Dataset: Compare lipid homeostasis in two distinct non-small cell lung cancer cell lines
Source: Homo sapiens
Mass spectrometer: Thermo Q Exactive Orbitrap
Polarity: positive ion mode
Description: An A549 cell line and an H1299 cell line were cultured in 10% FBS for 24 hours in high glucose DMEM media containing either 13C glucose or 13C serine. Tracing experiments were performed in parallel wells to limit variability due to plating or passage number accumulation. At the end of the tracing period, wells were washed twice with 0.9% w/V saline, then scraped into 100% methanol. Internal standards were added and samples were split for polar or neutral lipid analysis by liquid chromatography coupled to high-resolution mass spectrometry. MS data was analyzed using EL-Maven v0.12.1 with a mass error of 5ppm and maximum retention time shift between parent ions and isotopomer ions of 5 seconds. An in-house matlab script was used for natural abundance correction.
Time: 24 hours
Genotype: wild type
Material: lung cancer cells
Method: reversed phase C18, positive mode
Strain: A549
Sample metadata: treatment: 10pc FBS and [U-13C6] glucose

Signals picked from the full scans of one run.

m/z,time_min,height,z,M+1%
624.5401,1.05,3.3e6,-,-
566.5815,1.05,3.3e6,-,-
508.6229,1.05,3.2e6,-,-
562.5874,1.05,3.1e6,-,-
270.7972,1.05,2.7e6,-,-
388.7113,1.05,2.7e6,-,-
620.5458,1.05,2.6e6,-,-
680.5014,1.05,2.3e6,-,-
682.4986,1.05,2.2e6,-,-
390.7085,1.05,2.2e6,-,-
319.0639,1.05,1.8e6,-,-
274.7915,1.05,1.7e6,-,-
377.1452,1.05,1.4e6,-,-
330.7528,1.05,1.1e6,-,-
512.6994,1.06,3.2e6,-,-
514.6963,1.06,3.1e6,-,-
572.6551,1.06,3.0e6,-,-
806.4863,1.06,3.0e6,-,-
652.6613,1.06,2.8e6,-,-
570.6578,1.06,2.7e6,-,-
804.4887,1.06,2.7e6,-,-
830.5309,1.06,2.7e6,-,-
710.6199,1.06,2.3e6,-,-
630.6135,1.06,2.2e6,-,-
452.7435,1.06,2.0e6,-,-
770.5754,1.06,2.0e6,-,-
628.6166,1.06,2.0e6,-,-
688.5725,1.06,1.9e6,-,-
826.5371,1.06,1.8e6,-,-
690.5693,1.06,1.8e6,-,-
656.6555,1.06,1.8e6,-,-
832.5287,1.06,1.7e6,-,-
772.5725,1.06,1.7e6,-,-
574.6521,1.06,1.6e6,-,-
632.6109,1.06,1.6e6,-,-
510.7024,1.06,1.4e6,-,-
470.7146,1.06,1.1e6,-,-
876.6228,1.08,3.3e6,-,-
456.7376,1.08,3.0e6,-,-
480.7820,1.08,3.0e6,-,-
476.7881,1.08,2.9e6,-,-
828.5341,1.08,2.9e6,-,-
736.6616,1.08,2.9e6,-,-
794.6200,1.08,2.9e6,-,-
852.5783,1.08,2.8e6,-,-
654.6585,1.08,2.8e6,-,-
734.6642,1.08,2.8e6,-,-
398.7790,1.08,2.6e6,-,-
854.5756,1.08,2.5e6,-,-
394.7849,1.08,2.5e6,-,-
534.7469,1.08,2.4e6,-,-
712.6173,1.08,2.2e6,-,-
338.8234,1.08,2.2e6,-,-
792.6229,1.08,2.2e6,-,-
874.6253,1.08,2.2e6,-,-
850.5805,1.08,2.1e6,-,-
796.6170,1.08,2.0e6,-,-
738.6586,1.08,2.0e6,-,-
622.7411,1.08,1.9e6,-,-
680.6998,1.08,1.9e6,-,-
598.6967,1.08,1.9e6,-,-
714.6140,1.08,1.8e6,-,-
336.8262,1.08,1.8e6,-,-
674.7088,1.08,1.7e6,-,-
592.7056,1.08,1.7e6,-,-
540.7379,1.08,1.6e6,-,-
610.6766,1.08,1.5e6,-,-
552.7178,1.08,1.4e6,-,-
516.6933,1.08,1.4e6,-,-
934.5811,1.08,1.3e6,-,-
856.5727,1.08,1.3e6,-,-
412.7559,1.08,1.3e6,-,-
224.9035,1.08,1.3e6,-,-
458.7347,1.08,1.3e6,-,-
282.8619,1.08,1.2e6,-,-
814.6693,1.08,1.2e6,-,-
554.7149,1.08,1.2e6,-,-
612.6732,1.08,1.2e6,-,-
482.7792,1.08,1.1e6,-,-
340.8205,1.08,1.1e6,-,-
205.0682,1.08,8.2e5,-,-
302.9122,1.09,3.4e6,-,-
360.8708,1.09,3.4e6,-,-
236.8833,1.09,3.3e6,-,-
818.6647,1.09,3.2e6,-,-
362.8678,1.09,3.2e6,-,-
816.6671,1.09,3.1e6,-,-
616.7502,1.09,3.0e6,-,-
900.6682,1.09,2.9e6,-,-
698.7531,1.09,2.6e6,-,-
780.7557,1.09,2.6e6,-,-
436.8004,1.09,2.4e6,-,-
820.6620,1.09,2.3e6,-,-
238.8804,1.09,2.3e6,-,-
304.9093,1.09,2.1e6,-,-
658.7654,1.09,2.1e6,-,-
878.6209,1.09,2.1e6,-,-
762.7026,1.09,2.1e6,-,-
898.6697,1.09,2.1e6,-,-
434.8034,1.09,2.0e6,-,-
